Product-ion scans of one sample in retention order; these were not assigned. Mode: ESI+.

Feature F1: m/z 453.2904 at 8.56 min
Peak m/z	rel_int
453.2918	100
133.0859	27
177.1124	27
199.1252	19
231.1720	13
221.1376	13
351.1998	13
450.2892	12
155.1003	12
362.2266	12
451.2986	12
442.3012	11
210.1171	10
442.8016	10

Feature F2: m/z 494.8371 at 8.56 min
Peak m/z	rel_int
275.1971	100
261.1820	99
395.2306	97
223.2045	95
493.2808	74
494.8430	66
487.3409	61
150.0911	57
384.2280	55
133.0868	53
254.1447	53
486.3316	52
297.2484	51
168.0779	51

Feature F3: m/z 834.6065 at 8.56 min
Peak m/z	rel_int
834.6110	100
184.0748	92
133.0883	18
204.0809	12
150.0716	12
817.5864	11
831.6283	11
832.4830	11
751.5420	10
617.3416	9
532.3856	9
355.2861	9
485.2932	8
830.5510	8

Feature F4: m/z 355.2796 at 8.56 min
Peak m/z	rel_int
355.2829	100
331.2995	33
332.3051	20
313.2937	15
353.2523	12
189.0116	8
353.2913	7
163.0691	7
193.1241	7
183.1011	7
313.2151	6
223.2112	5
335.1170	5
211.1003	5

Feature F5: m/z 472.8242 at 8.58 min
Peak m/z	rel_int
373.2117	100
464.3229	75
133.0846	74
472.8252	73
184.0749	68
325.2318	57
372.3297	49
246.1921	47
249.1845	45
188.0999	44
101.0553	44
254.1462	43
310.2232	42
455.3387	42

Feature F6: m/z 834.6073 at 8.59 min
Peak m/z	rel_int
834.6172	100
184.0739	34
177.1101	8
532.3582	8
532.3903	8
133.0869	8
529.2328	7
733.3287	7
104.1049	6
653.3793	6
832.5418	6
779.5010	5
819.5822	5
417.2503	4

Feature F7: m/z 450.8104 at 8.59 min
Peak m/z	rel_int
351.2008	100
442.3000	99
245.1844	80
442.8069	77
188.1019	73
133.0853	64
333.1835	62
449.2748	59
177.1154	58
190.1237	57
166.0929	57
297.2422	57
221.1390	56
233.1457	54

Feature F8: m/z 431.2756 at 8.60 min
Peak m/z	rel_int
431.2791	100
223.2086	24
177.1127	17
133.0840	17
221.1387	13
184.0751	11
420.2850	10
428.7680	9
330.1899	8
329.1858	8
429.2651	8
311.2940	8
117.0899	7
199.1261	7

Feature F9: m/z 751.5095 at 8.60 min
Peak m/z	rel_int
751.5163	100
184.0724	17
563.5389	7
285.1571	6
464.3402	6
469.2343	6
355.2814	6
386.2062	6
495.4346	6
516.2463	6
748.5655	6
463.2694	6
646.8878	6
747.5541	5

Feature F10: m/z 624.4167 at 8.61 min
Peak m/z	rel_int
184.0743	100
594.4133	33
311.2522	22
337.1012	15
595.4156	12
622.4265	9
333.2013	7
621.4390	7
185.0773	7
196.0704	6
331.6783	5
323.2640	5
338.1069	5
467.3020	5

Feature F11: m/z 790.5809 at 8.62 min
Peak m/z	rel_int
790.5880	100
184.0732	34
168.0814	17
133.0894	13
605.5798	10
177.1145	9
727.4209	9
183.2085	8
399.2128	8
773.1760	7
773.5589	7
272.2605	6
787.5468	6
771.5439	5

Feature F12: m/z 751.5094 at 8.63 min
Peak m/z	rel_int
751.5164	100
184.0740	19
749.5457	8
311.2522	8
169.0482	7
355.2871	6
462.2752	5
244.1498	5
648.3909	4
512.4170	4
702.4972	4
453.2899	4
168.0771	4
463.2787	3

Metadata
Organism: Tunicata
Acquired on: Bruker Maxis qTOF
Preparation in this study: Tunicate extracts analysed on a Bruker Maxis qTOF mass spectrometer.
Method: Bruker Maxis qTOF
Setting: South Africa marine collection
Material: tunicate extract
Data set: South African Tunicate Collection
Tags: Tunicates
